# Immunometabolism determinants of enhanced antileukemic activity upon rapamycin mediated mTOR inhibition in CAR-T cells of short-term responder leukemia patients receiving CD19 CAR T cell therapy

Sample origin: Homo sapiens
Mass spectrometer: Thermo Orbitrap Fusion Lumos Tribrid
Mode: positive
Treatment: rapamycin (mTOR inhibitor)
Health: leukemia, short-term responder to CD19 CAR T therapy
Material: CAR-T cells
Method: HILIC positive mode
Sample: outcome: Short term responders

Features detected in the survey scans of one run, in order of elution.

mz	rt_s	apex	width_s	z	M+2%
184.0734	343	1.0e6	38	-	-
756.5522	344	4.5e5	30	-	-
726.5403	344	1.1e6	35	-	-
178.2866	344	4.1e5	9	-	-
267.2068	344	1.6e5	25	-	-
211.9931	344	1.5e5	6	-	-
429.0884	344	1.4e5	4	-	-
139.0501	344	1.2e5	5	-	-
790.5371	345	7.8e5	16	-	-
424.3636	345	1.6e5	3	-	-
760.6878	345	1.3e5	5	-	-
197.1284	346	2.1e5	49	-	-
735.6102	346	1.8e5	5	-	-
203.1390	346	1.3e5	4	-	-
200.1279	346	1.2e5	7	-	-
81.3961	347	1.5e5	21	-	-
115.0754	347	1.5e5	15	-	-
681.4859	347	1.4e5	5	-	-
81.5063	347	1.2e5	14	-	-
97.0760	347	7.0e5	15	-	-
731.5420	347	2.0e5	31	-	-
142.1226	347	1.5e5	45	-	-
253.1912	347	1.3e5	43	-	-
101.1073	348	7.2e5	56	-	-
585.5244	348	1.7e5	13	-	-
793.5563	348	8.9e5	19	-	-
81.3946	348	2.4e5	18	-	-
136.1121	348	1.9e5	18	-	-
526.4310	348	1.8e5	42	-	-
452.3950	348	1.5e5	4	-	-
111.0553	349	7.6e5	24	-	-
727.5460	349	5.1e5	17	-	-
445.1202	349	1.4e5	8	-	-
512.4155	349	1.3e5	11	-	-
214.9875	349	1.3e5	9	-	-
791.5406	350	3.8e5	14	-	-
651.5351	350	2.3e5	15	-	-
629.5456	350	1.5e5	7	-	-
796.5829	350	1.1e6	18	1	-
187.9569	350	1.8e5	22	-	-
